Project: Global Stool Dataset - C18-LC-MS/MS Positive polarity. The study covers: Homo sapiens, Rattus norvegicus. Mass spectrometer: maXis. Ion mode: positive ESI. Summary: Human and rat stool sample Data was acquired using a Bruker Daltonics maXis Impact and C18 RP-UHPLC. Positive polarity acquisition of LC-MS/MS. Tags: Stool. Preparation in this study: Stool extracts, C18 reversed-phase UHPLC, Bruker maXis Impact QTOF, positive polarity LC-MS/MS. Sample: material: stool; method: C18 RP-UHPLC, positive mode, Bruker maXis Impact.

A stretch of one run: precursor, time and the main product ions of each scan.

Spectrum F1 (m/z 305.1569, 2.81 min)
{84.0427   14 | 84.9583   13 | 112.1128   10 | 120.0820   17 | 121.0607   9 | 130.0641   11 | 132.1173   10 | 140.9888   12 | 141.0997   9 | 142.9645   11 | 158.0165   13 | 158.9289   10 | 169.0144   11 | 190.0829   13 | 190.8678   11 | 200.0199   10 | 223.9404   13 | 226.9008   10 | 230.8718   11 | 230.9413   15 | 239.8725   10 | 245.8895   10 | 246.1577   12 | 249.0641   10 | 255.8874   13 | 257.1739   10 | 294.1225   13 | 305.1570   100}

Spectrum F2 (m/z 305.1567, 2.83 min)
{91.0527   14 | 97.9908   10 | 110.0737   13 | 114.0556   12 | 115.0856   11 | 119.0479   9 | 121.0498   10 | 136.0864   17 | 139.9990   11 | 150.0632   11 | 158.0929   10 | 165.9720   13 | 173.0182   13 | 175.1175   13 | 177.1034   10 | 192.8782   10 | 197.0924   9 | 202.0439   9 | 202.1372   12 | 208.0909   12 | 214.8577   9 | 229.9363   13 | 237.1245   10 | 253.1945   10 | 257.9077   9 | 259.0233   9 | 279.0389   9 | 305.1560   100}

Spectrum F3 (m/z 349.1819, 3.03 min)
{118.9784   11 | 120.0805   13 | 123.0419   11 | 132.0807   10 | 138.0720   12 | 143.0001   11 | 152.8893   12 | 167.0402   14 | 170.1016   10 | 175.9490   14 | 176.9896   11 | 178.9868   10 | 182.9873   10 | 188.0682   10 | 189.0019   10 | 198.1236   10 | 198.9865   11 | 202.0382   12 | 219.1053   11 | 228.9876   10 | 233.0749   10 | 235.1295   11 | 255.9701   10 | 261.0654   10 | 272.1407   11 | 272.9188   10 | 296.9318   12 | 349.1813   100}

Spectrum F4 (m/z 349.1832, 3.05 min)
{83.9552   9 | 110.0756   8 | 110.9724   8 | 122.0769   13 | 126.9673   8 | 130.0853   9 | 142.0720   11 | 151.1000   10 | 176.9710   7 | 179.0054   8 | 180.9471   8 | 185.1054   7 | 189.0346   9 | 205.9625   7 | 207.1140   8 | 214.0960   11 | 225.1767   10 | 264.1583   7 | 265.9353   9 | 266.1201   8 | 277.0629   9 | 292.0733   8 | 293.6826   7 | 297.9913   11 | 314.9677   7 | 347.1718   10 | 347.2462   9 | 349.1823   100}

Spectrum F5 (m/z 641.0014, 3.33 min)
{125.9909   16 | 136.0795   20 | 172.0964   18 | 189.0894   17 | 213.1185   17 | 238.1298   19 | 248.9763   16 | 284.1266   16 | 297.9881   19 | 298.9532   20 | 299.0977   17 | 320.9984   18 | 352.0194   16 | 372.9380   19 | 386.3797   19 | 397.4594   16 | 418.8048   16 | 454.7890   17 | 479.2119   18 | 499.1391   17 | 502.5696   18 | 582.0161   26 | 599.9578   23 | 602.0201   100 | 602.1390   18 | 603.0245   21 | 617.9569   17 | 640.9988   17}

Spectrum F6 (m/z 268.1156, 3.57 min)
{86.0615   15 | 87.0459   60 | 88.9984   13 | 100.0738   15 | 101.0591   13 | 103.0232   14 | 110.0299   20 | 125.0436   15 | 126.0885   15 | 141.0266   13 | 143.0739   16 | 145.0784   14 | 146.1052   13 | 148.0897   13 | 156.9849   13 | 161.9787   13 | 168.9731   16 | 180.0925   13 | 181.0810   16 | 186.1120   100 | 187.1136   25 | 191.0208   14 | 192.8755   13 | 199.9919   14 | 218.1294   13 | 221.9456   14 | 228.1131   14 | 239.1556   15}

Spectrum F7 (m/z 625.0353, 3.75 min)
{289.9413   3 | 331.9544   2 | 351.9595   2 | 393.9706   4 | 413.9756   3 | 415.9729   3 | 455.9860   4 | 475.9925   4 | 477.9887   7 | 540.0042   17 | 541.0064   4 | 558.0133   5 | 622.0286   100 | 623.0307   33}

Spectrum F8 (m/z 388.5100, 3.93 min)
{83.0849   10 | 120.0798   17 | 127.0503   12 | 131.9757   12 | 138.0902   26 | 148.9619   10 | 149.0226   31 | 155.0826   9 | 161.0968   11 | 162.0890   16 | 169.0992   9 | 180.1020   100 | 181.1078   22 | 188.1065   11 | 227.0651   12 | 245.0664   12 | 254.0779   13 | 256.1197   10 | 259.1320   10 | 269.0179   11 | 276.9840   10 | 309.9600   10 | 312.1269   12 | 315.9884   9 | 322.0286   14 | 329.2144   10 | 335.2407   11 | 354.2535   10}

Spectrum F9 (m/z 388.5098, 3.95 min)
{107.0493   7 | 115.9594   9 | 126.0911   14 | 128.0201   9 | 132.9917   6 | 138.0958   14 | 149.0237   7 | 158.9990   6 | 160.9243   6 | 162.0925   7 | 163.0862   7 | 163.1109   7 | 165.0292   7 | 166.0816   19 | 179.0453   8 | 180.0363   6 | 180.1023   100 | 181.1053   8 | 199.1332   7 | 228.0679   6 | 256.1704   7 | 264.9085   6 | 277.1490   7 | 294.8320   7 | 306.1494   6 | 306.1876   6 | 334.9294   6 | 372.2585   8}

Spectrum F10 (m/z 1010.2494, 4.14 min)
{240.0820   13 | 314.0161   15 | 389.2285   100 | 390.2300   34 | 391.2420   18 | 392.2522   14 | 392.2877   16 | 410.2600   13 | 520.6331   13 | 527.3640   13 | 536.7881   19 | 536.9263   13 | 537.4793   13 | 582.0004   13 | 591.0137   16 | 605.4999   16 | 620.4586   20 | 642.1979   15 | 644.0051   88 | 645.0301   37 | 646.0161   15 | 656.6831   15 | 658.6971   14 | 668.2786   13 | 718.5930   13 | 723.4029   14 | 804.5557   13 | 827.3282   14}

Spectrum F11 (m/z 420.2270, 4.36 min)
{119.0458   12 | 119.0848   10 | 130.0700   12 | 147.1219   10 | 170.9612   10 | 178.0971   12 | 181.0784   11 | 191.0823   11 | 195.1186   18 | 205.9056   10 | 210.9284   10 | 211.1508   12 | 222.1205   11 | 235.1199   16 | 236.1246   17 | 237.9642   11 | 255.1158   10 | 259.0938   13 | 272.9191   10 | 280.0496   11 | 295.1428   100 | 296.1490   34 | 297.1478   14 | 313.2116   12 | 319.1915   14 | 320.2047   10 | 331.2109   10 | 420.2240   12}

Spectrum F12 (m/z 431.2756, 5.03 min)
{119.0900   14 | 137.0600   12 | 147.9832   14 | 149.0420   11 | 161.1271   17 | 175.1483   18 | 189.1277   13 | 195.0130   18 | 195.1324   11 | 215.1859   11 | 233.1643   11 | 256.0338   13 | 262.1782   12 | 269.1875   14 | 271.1711   13 | 300.1403   11 | 324.9536   11 | 334.1786   11 | 334.9568   13 | 337.2530   11 | 355.2610   27 | 356.2704   11 | 386.1882   11 | 395.3027   11 | 400.2383   12 | 409.1491   12 | 413.3179   14 | 431.2748   100}

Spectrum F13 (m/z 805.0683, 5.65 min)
{107.0907   2 | 149.1328   2 | 161.1329   5 | 175.1475   5 | 181.1248   6 | 202.1687   2 | 207.1371   2 | 215.1767   3 | 275.1997   2 | 355.2610   4 | 357.2785   49 | 358.2828   17 | 359.2849   5 | 395.2195   4 | 411.2607   2 | 413.2645   46 | 414.2687   13 | 414.5039   2 | 415.2812   100 | 416.2863   18 | 431.2450   17 | 432.2479   6 | 433.2836   9 | 449.2588   23 | 450.2610   9 | 787.5186   5 | 788.5186   3 | 789.5323   3}

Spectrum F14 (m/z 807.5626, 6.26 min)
{357.2740   8 | 358.2766   3 | 415.2764   100 | 416.2791   26 | 417.2812   4 | 433.2854   14 | 434.2901   3}

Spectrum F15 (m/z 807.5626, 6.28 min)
{219.1791   2 | 238.8206   2 | 357.2700   4 | 385.2501   2 | 394.2538   2 | 412.7147   2 | 413.2596   45 | 414.2641   12 | 415.2161   2 | 415.2758   100 | 415.3875   2 | 416.2799   31 | 417.2811   11 | 418.2932   2 | 419.1412   2 | 431.2602   3 | 433.2848   18 | 434.2844   7 | 435.2943   3 | 564.8071   3 | 591.3975   2 | 603.0093   2 | 684.6717   2 | 803.4924   2 | 807.5717   3}

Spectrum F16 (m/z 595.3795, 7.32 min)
{82.0679   5 | 166.9273   3 | 173.0471   4 | 174.1027   4 | 177.0373   4 | 203.0655   3 | 232.0940   4 | 259.1098   4 | 283.0620   4 | 283.9457   4 | 283.9759   3 | 292.9134   4 | 302.1104   5 | 322.2214   4 | 339.2241   4 | 347.2314   4 | 379.1141   4 | 416.7974   3 | 453.2852   4 | 469.2499   5 | 479.3383   3 | 494.0000   4 | 497.0227   4 | 501.1845   4 | 547.9373   4 | 550.3599   4 | 592.3871   4 | 595.3790   100}

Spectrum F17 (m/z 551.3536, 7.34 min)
{117.9593   5 | 127.0458   7 | 158.9917   3 | 170.0810   4 | 171.0677   3 | 188.0711   4 | 192.0729   3 | 214.1166   3 | 236.9441   3 | 242.0515   4 | 247.0633   4 | 255.0614   3 | 271.1556   4 | 279.1919   3 | 282.9082   4 | 300.9297   3 | 301.1436   4 | 315.8826   3 | 320.8691   3 | 331.2161   4 | 364.7139   5 | 380.8698   4 | 384.9703   4 | 437.5012   4 | 465.2484   5 | 548.3795   3 | 549.3297   4 | 551.3558   100}

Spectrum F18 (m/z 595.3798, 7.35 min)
{226.9076   7 | 228.0201   6 | 244.9055   7 | 256.9414   6 | 258.1219   8 | 269.8698   6 | 277.8878   6 | 301.1397   7 | 310.1947   6 | 314.9610   6 | 318.2084   6 | 319.1631   6 | 331.1654   7 | 336.9978   6 | 343.2677   6 | 359.2443   7 | 367.0679   6 | 378.9594   6 | 385.1732   6 | 390.8242   10 | 413.2615   8 | 429.9984   7 | 434.1517   8 | 436.8444   8 | 478.2377   6 | 491.2290   6 | 518.9695   7 | 595.3795   100}

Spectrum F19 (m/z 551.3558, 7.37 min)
{109.0603   7 | 117.9593   9 | 132.9827   7 | 140.0767   8 | 155.0777   7 | 161.1448   7 | 186.0860   8 | 207.0570   11 | 211.8939   8 | 227.9180   7 | 244.9553   7 | 254.0937   12 | 260.0900   7 | 301.1471   7 | 306.0975   12 | 309.1661   7 | 315.1657   7 | 320.8098   7 | 340.9253   7 | 364.0270   7 | 380.9668   7 | 381.8366   8 | 413.2373   8 | 450.2610   9 | 480.4794   8 | 502.7838   7 | 533.3620   7 | 551.3524   100}

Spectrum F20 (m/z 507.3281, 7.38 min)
{130.9932   8 | 139.0785   5 | 218.0708   5 | 237.0053   5 | 242.0919   6 | 244.9273   5 | 264.0326   5 | 288.1523   5 | 319.2271   5 | 340.9767   5 | 353.1694   5 | 374.9527   5 | 376.4286   5 | 381.1803   8 | 389.0831   5 | 416.2010   5 | 431.2567   5 | 432.7775   5 | 436.2586   5 | 445.8031   6 | 447.8876   6 | 449.2464   11 | 450.2603   5 | 450.8124   5 | 458.3150   5 | 472.2177   6 | 502.9977   5 | 507.3307   100}

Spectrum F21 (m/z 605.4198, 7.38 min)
{111.0815   9 | 123.0464   10 | 212.2472   7 | 216.0439   8 | 239.0481   7 | 239.1004   7 | 249.9687   9 | 261.2327   7 | 279.9964   10 | 286.1074   7 | 286.9117   9 | 291.2282   8 | 324.7459   8 | 327.2299   7 | 350.3690   10 | 368.8680   7 | 386.9545   7 | 420.2546   8 | 440.9178   7 | 464.8245   8 | 507.2292   13 | 527.7202   7 | 538.3093   7 | 558.1155   7 | 560.1653   10 | 583.1521   9 | 602.0363   9 | 605.4209   100}

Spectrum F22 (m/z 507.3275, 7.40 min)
{98.0361   12 | 111.0417   10 | 127.0840   12 | 141.0715   10 | 150.0657   10 | 155.9678   10 | 159.1145   9 | 164.9349   8 | 188.0030   9 | 201.0251   9 | 201.0646   9 | 207.9305   8 | 233.9514   12 | 237.0390   10 | 238.8576   7 | 254.2302   10 | 295.1226   10 | 331.2125   8 | 341.2080   9 | 354.9314   10 | 371.2354   8 | 372.8921   8 | 399.9085   9 | 434.2014   9 | 445.7841   8 | 461.1328   9 | 467.8084   7 | 507.3274   100}

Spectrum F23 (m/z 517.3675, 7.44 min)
{145.1000   7 | 148.0849   5 | 156.9451   6 | 157.0113   6 | 168.1394   10 | 177.0188   6 | 189.1606   7 | 211.1277   6 | 223.0667   6 | 224.9473   9 | 232.9429   6 | 268.9104   8 | 275.8831   6 | 288.0341   7 | 296.0591   6 | 298.0362   6 | 324.9179   6 | 328.9909   7 | 343.2161   8 | 375.2491   6 | 389.2693   6 | 393.0914   7 | 397.2887   6 | 455.3357   6 | 474.2591   9 | 501.3315   7 | 505.3324   6 | 517.3716   100}

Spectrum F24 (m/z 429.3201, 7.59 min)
{80.9477   6 | 95.0842   7 | 109.9674   6 | 139.0128   6 | 154.9144   6 | 161.0907   6 | 164.9374   6 | 165.0922   6 | 181.9516   5 | 186.8707   5 | 202.1088   5 | 216.9654   6 | 223.1409   6 | 228.9818   6 | 229.2075   5 | 247.1195   6 | 254.1066   6 | 276.2002   7 | 280.0163   8 | 283.2126   7 | 310.9270   6 | 311.2933   17 | 312.3062   6 | 324.3393   6 | 331.0026   5 | 343.2198   6 | 345.2523   7 | 429.3171   100}

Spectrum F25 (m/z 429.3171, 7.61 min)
{87.0400   7 | 136.0263   8 | 145.0953   9 | 161.1322   7 | 163.1220   9 | 165.0950   21 | 166.0962   6 | 168.9913   7 | 189.0883   7 | 196.1308   8 | 202.0780   7 | 202.1063   7 | 230.1325   9 | 248.0519   8 | 251.0103   8 | 271.8069   10 | 274.8406   7 | 278.8798   6 | 281.0287   6 | 289.2146   6 | 297.1001   7 | 311.2919   12 | 344.9311   8 | 347.1390   8 | 355.2274   6 | 361.0404   8 | 387.6586   8 | 429.3176   100}

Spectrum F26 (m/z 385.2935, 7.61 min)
{93.0653   6 | 95.0881   6 | 107.0844   6 | 115.9597   6 | 154.0471   8 | 164.9528   8 | 167.0405   6 | 194.9520   6 | 199.1186   7 | 211.0873   6 | 214.8650   6 | 221.9458   6 | 232.0759   8 | 232.9126   7 | 241.1646   7 | 265.1451   6 | 270.8539   6 | 303.2347   8 | 303.2727   6 | 324.3250   14 | 327.2049   8 | 334.0844   6 | 345.1933   6 | 355.2274   6 | 369.2119   6 | 383.1870   7 | 383.2509   8 | 385.2914   100}

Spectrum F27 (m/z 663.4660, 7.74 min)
{121.0630   9 | 162.8707   13 | 165.1137   9 | 172.0981   12 | 174.0162   13 | 177.0559   9 | 235.0475   11 | 266.9644   11 | 301.9343   9 | 312.9004   11 | 323.1965   8 | 323.9046   9 | 338.9862   8 | 349.2350   10 | 350.1087   9 | 377.1812   9 | 396.8530   9 | 401.1579   11 | 404.8778   8 | 429.8336   9 | 440.1042   9 | 451.8177   9 | 481.2512   9 | 487.1616   9 | 519.8940   9 | 551.3494   10 | 661.2715   10 | 663.4618   100}

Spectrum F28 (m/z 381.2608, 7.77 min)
{94.0364   16 | 121.0652   12 | 127.0350   11 | 145.0474   12 | 146.9912   11 | 156.9427   11 | 176.1470   9 | 179.0004   14 | 179.1041   11 | 186.1110   15 | 195.8775   9 | 241.0473   14 | 246.8447   10 | 260.1125   11 | 264.0808   10 | 269.1290   9 | 275.0648   11 | 279.1122   12 | 308.1498   13 | 313.2188   9 | 318.0064   10 | 319.8846   14 | 321.8450   12 | 323.1680   9 | 343.2292   15 | 363.3124   10 | 368.1735   11 | 381.2577   100}

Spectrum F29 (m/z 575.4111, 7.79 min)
{107.9648   3 | 125.0393   6 | 164.0069   3 | 166.9146   3 | 213.1490   3 | 213.1955   3 | 219.2115   4 | 223.0519   4 | 240.0082   3 | 241.0165   4 | 257.0786   3 | 259.0619   3 | 274.9692   3 | 298.9913   4 | 308.9321   3 | 323.0143   3 | 354.0481   4 | 368.0477   3 | 382.8786   3 | 398.1017   3 | 410.9410   3 | 426.9081   3 | 458.8432   3 | 465.1463   3 | 480.9592   4 | 492.3094   4 | 501.9329   4 | 575.4116   100}

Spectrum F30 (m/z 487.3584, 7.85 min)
{132.9873   3 | 147.0874   2 | 164.9017   4 | 184.9001   3 | 185.9071   2 | 186.1159   2 | 203.1222   3 | 210.0718   3 | 225.0099   3 | 248.9011   3 | 284.8645   3 | 285.8284   2 | 299.9477   4 | 307.9020   3 | 314.7882   3 | 318.1730   3 | 320.2368   2 | 334.8734   2 | 337.1658   3 | 343.2321   3 | 365.0064   3 | 369.8730   3 | 375.2839   2 | 387.2480   2 | 415.8564   2 | 426.1737   4 | 440.8678   3 | 487.3613   100}

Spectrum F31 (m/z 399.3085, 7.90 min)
{98.0382   7 | 108.9649   6 | 113.9688   6 | 115.9623   13 | 117.9602   7 | 134.0740   7 | 136.0820   6 | 158.1006   7 | 161.9814   6 | 164.0451   7 | 182.9696   7 | 199.0822   7 | 211.1510   6 | 222.9273   5 | 222.9659   5 | 247.9269   5 | 278.9696   6 | 287.2033   6 | 305.9865   6 | 306.9819   7 | 311.2964   8 | 331.9574   7 | 341.0210   6 | 354.9429   5 | 373.9580   6 | 391.9682   7 | 393.9791   6 | 399.3074   100}

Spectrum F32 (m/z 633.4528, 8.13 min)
{138.0511   7 | 143.9839   7 | 163.0001   12 | 164.9247   10 | 168.8905   16 | 179.1414   7 | 191.0219   9 | 196.8526   8 | 243.8707   7 | 262.8742   8 | 270.0365   8 | 298.8160   9 | 306.0454   10 | 307.1316   7 | 352.0831   9 | 355.7560   7 | 363.9437   9 | 378.3418   9 | 380.8661   11 | 380.9515   9 | 412.9021   7 | 437.8466   8 | 455.1371   8 | 484.0817   8 | 510.7320   9 | 538.5217   7 | 584.9301   7 | 633.4520   100}

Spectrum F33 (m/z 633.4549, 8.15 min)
{130.1028   8 | 134.0901   10 | 148.0803   8 | 156.9552   10 | 172.1007   8 | 196.0000   9 | 198.8661   9 | 231.0201   9 | 233.0461   8 | 259.9554   8 | 275.8931   9 | 280.8421   9 | 301.2162   9 | 343.1315   8 | 356.0410   9 | 379.1801   9 | 398.0620   8 | 403.8703   8 | 418.7644   7 | 437.2643   8 | 463.1930   9 | 487.3543   8 | 517.9330   9 | 527.7249   8 | 536.1252   8 | 603.2371   8 | 620.2557   8 | 633.4501   100}

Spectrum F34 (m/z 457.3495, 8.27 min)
{81.0695   5 | 98.9853   6 | 137.1299   3 | 145.0187   3 | 146.1149   4 | 165.0601   4 | 173.0079   4 | 186.1186   4 | 187.1480   6 | 227.9031   4 | 252.8373   4 | 254.9789   4 | 257.9527   3 | 261.1348   4 | 265.1031   3 | 268.1188   3 | 279.0259   3 | 287.1913   4 | 342.9179   5 | 356.2511   3 | 366.1277   3 | 367.1747   4 | 376.1934   4 | 398.2523   4 | 416.1849   4 | 441.3313   4 | 455.3213   4 | 457.3491   100}

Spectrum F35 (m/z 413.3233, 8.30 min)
{122.0692   8 | 125.0727   6 | 138.1353   8 | 151.1149   7 | 159.1021   10 | 163.1144   7 | 173.0996   9 | 176.0442   6 | 176.9846   6 | 179.0882   8 | 185.1328   7 | 187.1209   7 | 188.1558   7 | 198.0733   7 | 203.9789   6 | 215.1828   6 | 216.0820   10 | 223.1470   6 | 234.8830   7 | 241.1864   6 | 245.0385   7 | 247.1707   8 | 247.2448   7 | 273.1854   10 | 348.0584   7 | 372.9807   7 | 411.3524   9 | 413.3204   100}

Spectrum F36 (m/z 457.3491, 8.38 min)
{123.0398   9 | 124.0873   6 | 128.9420   8 | 151.1270   9 | 165.0904   14 | 167.1329   11 | 172.0939   11 | 177.0940   6 | 181.1186   7 | 186.0373   6 | 194.0896   9 | 200.1270   7 | 203.1052   11 | 205.1248   6 | 213.1315   15 | 224.9950   7 | 231.1379   13 | 242.8440   8 | 244.1128   6 | 249.2243   9 | 252.1182   7 | 305.0758   6 | 314.3051   6 | 318.2120   6 | 337.2066   6 | 455.1824   6 | 455.3364   7 | 457.3457   100}

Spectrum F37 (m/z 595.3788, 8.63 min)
{126.0685   7 | 153.0666   8 | 157.9981   9 | 164.9248   7 | 170.9613   9 | 181.9545   6 | 217.1088   8 | 242.8441   11 | 248.1177   6 | 254.1099   6 | 258.0390   8 | 259.1100   6 | 262.8582   7 | 272.8306   9 | 273.9713   7 | 291.0792   7 | 319.2202   6 | 356.8708   6 | 382.2293   7 | 390.9936   7 | 416.7369   8 | 423.3091   7 | 424.2750   11 | 433.7834   9 | 499.0198   7 | 509.3113   7 | 592.6539   8 | 595.3821   100}

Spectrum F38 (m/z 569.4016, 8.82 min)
{99.0625   8 | 113.0790   9 | 125.0339   7 | 133.9819   8 | 147.0537   6 | 162.0773   8 | 173.0812   6 | 175.0038   6 | 177.1327   6 | 180.1220   6 | 184.0064   6 | 184.8862   10 | 185.0515   6 | 188.9557   6 | 197.1066   6 | 222.0906   6 | 267.1302   6 | 300.8092   6 | 302.8505   6 | 303.0305   8 | 317.2517   6 | 342.7805   9 | 431.2735   9 | 441.2645   6 | 460.8171   8 | 500.6642   6 | 566.6363   8 | 569.3987   100}

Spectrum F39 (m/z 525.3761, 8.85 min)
{112.9585   12 | 123.0266   12 | 123.1368   11 | 131.9484   13 | 152.9608   14 | 172.1147   12 | 184.8847   14 | 185.8911   10 | 217.1031   9 | 233.0734   14 | 241.1214   12 | 245.1421   9 | 247.0571   11 | 247.9235   11 | 255.0138   9 | 271.1288   9 | 312.2782   11 | 315.1164   10 | 321.1304   15 | 349.9116   11 | 387.9906   12 | 410.1232   9 | 455.2812   10 | 477.8423   10 | 480.3488   10 | 522.6035   10 | 523.5952   12 | 525.3746   100}

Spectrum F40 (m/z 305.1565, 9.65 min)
{116.9724   13 | 118.9655   8 | 121.0129   10 | 121.0783   15 | 125.0926   11 | 133.0744   8 | 135.0980   10 | 137.0857   11 | 162.9062   10 | 172.1043   12 | 174.0686   9 | 175.1536   9 | 182.1206   8 | 189.0786   8 | 189.9711   8 | 192.0784   9 | 201.0618   10 | 214.1399   10 | 219.0643   9 | 222.1086   11 | 223.1172   11 | 242.1721   11 | 248.1551   9 | 257.1263   9 | 275.1670   10 | 277.0897   10 | 277.1526   11 | 305.1552   100}

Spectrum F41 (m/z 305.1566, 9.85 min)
{125.0323   8 | 136.1094   7 | 148.0628   7 | 161.0814   8 | 164.1085   11 | 172.0856   10 | 174.0577   7 | 175.0822   8 | 183.1278   9 | 184.8915   8 | 188.1144   7 | 189.1055   7 | 212.2351   8 | 213.0556   9 | 213.2472   11 | 215.1530   8 | 220.0736   7 | 234.1547   8 | 248.1546   7 | 249.0720   7 | 256.1288   9 | 261.1233   7 | 262.0715   8 | 274.1844   7 | 277.0825   9 | 282.0188   9 | 287.1671   11 | 305.1552   100}

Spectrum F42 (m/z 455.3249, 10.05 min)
{128.0647   7 | 137.0897   5 | 138.1270   13 | 139.1294   5 | 163.0323   5 | 166.1286   6 | 167.0730   6 | 172.0956   6 | 175.0151   100 | 176.0160   12 | 177.0236   5 | 178.9782   5 | 184.8856   5 | 190.9000   4 | 193.0287   13 | 197.2116   7 | 232.0657   4 | 233.0996   5 | 254.0958   5 | 268.2982   5 | 270.3190   18 | 278.1318   4 | 284.8027   6 | 299.1135   5 | 340.8136   5 | 409.4169   5 | 437.2707   7 | 453.3127   5}

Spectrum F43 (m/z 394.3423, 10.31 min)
{94.0625   2 | 107.0670   1 | 123.0894   2 | 134.0948   24 | 149.0165   2 | 150.0205   2 | 163.0824   2 | 171.0819   2 | 173.0953   1 | 191.1053   2 | 196.0010   2 | 196.1040   1 | 213.1180   3 | 226.0851   2 | 248.0966   1 | 297.1317   1 | 304.1189   2 | 322.1116   2 | 322.2478   14 | 323.2544   10 | 325.2601   2 | 355.2488   2 | 357.1416   1 | 367.0952   2 | 387.7650   1 | 391.2670   2 | 392.1843   3 | 394.3416   100}

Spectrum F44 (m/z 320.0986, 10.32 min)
{131.0421   8 | 146.0957   14 | 158.0991   12 | 159.1006   8 | 160.1078   8 | 161.0803   9 | 163.0977   11 | 166.1024   9 | 172.0793   9 | 174.0671   8 | 176.1164   10 | 176.1417   48 | 197.9878   9 | 199.0971   8 | 206.8950   8 | 211.1259   11 | 214.0216   9 | 221.1270   11 | 235.1582   10 | 248.1029   10 | 251.1231   11 | 252.1133   100 | 253.1133   9 | 254.1085   50 | 264.1305   10 | 277.0906   8 | 277.1303   9 | 292.1526   9}

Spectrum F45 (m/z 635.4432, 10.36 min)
{193.0868   3 | 210.1277   3 | 247.2146   3 | 251.0969   2 | 253.0946   3 | 253.9937   2 | 256.0224   2 | 273.8275   2 | 278.1377   2 | 294.9734   2 | 295.1852   7 | 296.9949   4 | 300.1037   3 | 308.0496   2 | 311.1700   2 | 322.1440   3 | 343.2282   4 | 343.9431   2 | 348.0480   3 | 363.2439   2 | 365.1478   4 | 419.1436   3 | 421.2832   3 | 437.0904   3 | 633.1345   3 | 633.3713   3 | 633.4494   5 | 635.4421   100}

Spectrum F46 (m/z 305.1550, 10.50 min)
{107.9684   9 | 112.0765   10 | 117.9588   8 | 136.0952   6 | 137.0851   7 | 138.0481   10 | 143.9665   10 | 151.8703   8 | 157.9823   7 | 158.0648   6 | 175.1292   7 | 194.1636   6 | 195.0927   7 | 202.0799   7 | 208.8882   8 | 214.1040   7 | 216.8854   6 | 219.1281   8 | 221.1546   6 | 223.8593   7 | 233.0845   8 | 246.1350   8 | 248.2418   6 | 260.1787   7 | 293.1368   6 | 303.1433   7 | 303.2748   6 | 305.1557   100}

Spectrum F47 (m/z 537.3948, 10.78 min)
{93.0771   13 | 111.0777   9 | 236.2467   7 | 245.2239   5 | 277.2099   6 | 278.7978   6 | 282.2817   9 | 316.3080   6 | 384.3519   6 | 397.1635   7 | 421.2350   5 | 425.2105   6 | 436.3102   6 | 472.7943   7 | 501.3958   5 | 508.5888   9 | 520.4537   7 | 537.3933   100}

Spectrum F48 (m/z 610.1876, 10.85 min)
{147.0681   14 | 149.0465   38 | 167.0556   23 | 221.0866   39 | 222.0854   18 | 223.0805   13 | 239.0972   42 | 240.0976   22 | 267.0043   14 | 281.0514   22 | 285.0092   40 | 287.0145   11 | 299.0652   46 | 300.0602   14 | 326.9762   13 | 344.9784   31 | 355.0717   100 | 356.0739   37 | 357.0712   41 | 358.0718   13 | 359.0220   11 | 373.0729   20 | 400.9866   18 | 401.9842   17 | 415.0355   21 | 419.0002   26 | 419.9947   12 | 420.9872   23}

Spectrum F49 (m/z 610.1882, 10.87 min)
{107.9669   13 | 147.0670   17 | 149.0453   36 | 151.0451   20 | 167.0544   14 | 189.1156   13 | 221.0876   59 | 222.0886   14 | 223.0878   12 | 225.0414   16 | 239.0972   38 | 240.0975   17 | 266.9962   20 | 281.0542   31 | 285.0112   69 | 299.0646   69 | 300.0743   16 | 301.0633   14 | 355.0718   100 | 356.0731   58 | 357.0683   30 | 358.0724   13 | 371.1809   12 | 373.0752   15 | 400.9837   13 | 417.0286   14 | 418.9980   28 | 419.9932   14}

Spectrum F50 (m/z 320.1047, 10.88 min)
{80.9448   9 | 133.0844   9 | 134.0993   10 | 135.0991   11 | 148.1006   8 | 150.0766   11 | 159.0682   9 | 174.1094   10 | 176.1440   45 | 177.1472   17 | 177.1790   12 | 184.0526   10 | 185.1125   14 | 187.1005   9 | 191.0728   9 | 193.1147   10 | 194.1355   10 | 199.0500   9 | 213.1147   13 | 237.1205   11 | 238.1104   10 | 252.1182   100 | 253.1222   14 | 254.1160   47 | 279.1742   9 | 291.1725   9 | 301.1288   9 | 303.1366   9}

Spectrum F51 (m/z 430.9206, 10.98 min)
{90.9780   48 | 128.9557   10 | 145.9086   11 | 158.9665   100 | 161.0274   13 | 166.0890   8 | 170.0359   14 | 175.1200   10 | 185.0116   11 | 187.0019   10 | 197.0264   10 | 200.8598   10 | 206.8978   18 | 223.9715   9 | 226.9546   31 | 229.0251   9 | 230.0402   12 | 232.9985   9 | 259.0666   9 | 265.0820   9 | 288.1070   12 | 294.9436   10 | 319.9652   10 | 322.1703   11 | 346.2050   9 | 389.1510   13 | 391.1617   13 | 429.3295   14}

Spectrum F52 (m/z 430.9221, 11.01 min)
{90.9795   39 | 132.0790   8 | 147.0108   8 | 158.9667   100 | 159.9767   9 | 161.0217   8 | 162.0479   7 | 164.9230   9 | 171.9070   7 | 182.9087   9 | 184.8936   7 | 185.8892   7 | 188.1214   8 | 200.1367   7 | 214.0308   7 | 226.9548   87 | 226.9962   8 | 233.0387   9 | 235.0096   7 | 254.0523   8 | 268.0679   7 | 270.0681   8 | 332.2293   10 | 345.1818   7 | 405.1461   10 | 417.1836   10 | 428.2203   7 | 429.2528   16}

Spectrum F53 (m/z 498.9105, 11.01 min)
{87.9754   7 | 90.9788   31 | 132.0836   5 | 151.1497   5 | 156.9534   7 | 156.9957   5 | 158.9674   100 | 169.0438   7 | 170.0457   7 | 184.1045   5 | 184.8968   18 | 186.0058   5 | 226.9558   100 | 227.9610   7 | 228.9550   12 | 244.0401   5 | 255.0603   6 | 285.0583   7 | 296.1268   6 | 307.8804   6 | 309.0921   7 | 312.0914   6 | 329.2646   7 | 365.1316   7 | 404.1942   6 | 441.0562   5 | 455.1250   5 | 497.1971   6}
